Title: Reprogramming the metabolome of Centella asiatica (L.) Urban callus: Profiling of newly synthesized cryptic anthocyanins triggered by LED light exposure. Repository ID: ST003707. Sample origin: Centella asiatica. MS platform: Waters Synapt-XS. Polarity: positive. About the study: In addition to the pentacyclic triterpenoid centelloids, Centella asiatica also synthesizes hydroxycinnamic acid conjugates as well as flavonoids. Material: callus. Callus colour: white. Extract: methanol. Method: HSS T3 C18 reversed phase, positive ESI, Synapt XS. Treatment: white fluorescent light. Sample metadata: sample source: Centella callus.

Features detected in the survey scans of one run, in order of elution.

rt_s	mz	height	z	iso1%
567	629.242	5.3e2	1	46
567	629.223	4.6e2	1	39
567	720.312	4.4e2	-	-
567	533.233	4.2e2	-	-
567	341.167	3.1e2	-	-
567	311.152	2.7e2	-	-
567	548.160	5.4e2	-	-
567	442.298	3.5e2	-	-
567	193.101	2.9e2	-	-
567	656.306	7.4e2	1	38
567	661.264	5.6e2	-	-
567	608.424	3.4e2	-	-
567	657.297	3.2e2	-	-
567	625.264	2.7e2	-	-
567	448.256	2.4e2	-	-
568	661.254	5.4e2	-	-
568	280.123	2.4e2	-	-
568	447.249	4.3e2	-	-
568	505.156	2.5e2	2	58
568	548.670	2.7e2	-	-
569	423.124	8.8e2	1	27
569	690.318	3.2e2	-	-
569	626.289	7.5e2	1	48
569	354.312	3.0e2	-	-
569	626.298	7.9e2	1	45
569	631.255	7.5e2	-	-
569	221.134	6.1e2	1	26
569	177.105	6.0e2	-	-
569	345.197	5.8e2	-	-
569	548.660	3.0e2	-	-
569	631.238	4.9e2	-	-
569	459.190	3.0e2	-	-
570	513.178	6.4e2	-	-
570	459.197	2.8e2	-	-
570	548.650	2.5e2	-	-
570	247.186	5.1e2	-	-
570	217.103	4.2e2	-	-
570	619.256	3.3e2	-	-
571	214.103	5.1e2	-	-
571	691.286	2.8e2	-	-
571	444.218	2.5e2	-	-
571	649.264	7.9e2	1	47
571	330.136	7.3e2	1	32
571	235.115	3.1e2	-	-
571	705.241	2.9e2	-	-
571	444.234	2.8e2	-	-
571	345.201	2.4e2	-	-
571	194.132	2.4e2	-	-
571	249.132	7.6e2	-	-
571	383.178	5.8e2	-	-
571	403.210	4.4e2	1	34
571	371.179	4.1e2	-	-
571	1356.560	2.7e2	1	57
571	187.142	2.4e2	-	-
571	247.112	2.3e2	-	-
571	1355.537	6.1e2	1	73
571	1356.509	3.4e2	-	-
572	631.249	3.9e2	-	-
572	618.204	7.1e2	-	-
572	411.120	2.7e2	-	-
572	200.005	3.0e2	-	-
572	455.154	2.6e2	-	-
572	441.136	2.4e2	-	-
572	195.081	5.8e2	-	-
572	535.148	5.2e2	1	31
573	434.228	3.4e2	-	-
573	619.231	3.2e2	-	-
573	634.221	2.4e2	-	-
574	349.150	3.0e2	-	-
574	537.162	2.6e2	-	-
574	194.135	2.4e2	-	-
575	522.266	2.5e2	-	-
575	435.196	4.7e2	-	-
575	551.252	3.0e2	1	47
575	527.215	3.0e2	-	-
575	437.217	2.7e2	-	-
575	369.154	4.0e2	-	-
575	340.178	2.7e2	-	-
575	280.118	2.6e2	-	-
575	435.201	4.1e2	-	-
575	729.324	3.2e2	-	-
575	711.330	5.2e2	-	-
575	516.203	2.6e2	-	-
576	916.414	7.1e2	-	-
576	689.264	3.2e2	-	-
576	729.353	3.0e2	-	-
576	337.120	3.0e2	-	-
576	1083.336	2.9e2	1	60
576	918.427	2.6e2	-	-
576	693.236	2.4e2	-	-
576	351.146	7.4e2	1	22
576	369.157	6.1e2	-	-
576	553.174	6.0e2	1	29
576	711.315	4.7e2	1	51
576	1083.370	3.6e2	1	52
576	186.070	3.6e2	-	-
576	565.152	3.0e2	-	-
576	355.176	2.8e2	-	-
576	534.189	2.3e2	-	-
576	171.163	2.6e2	-	-
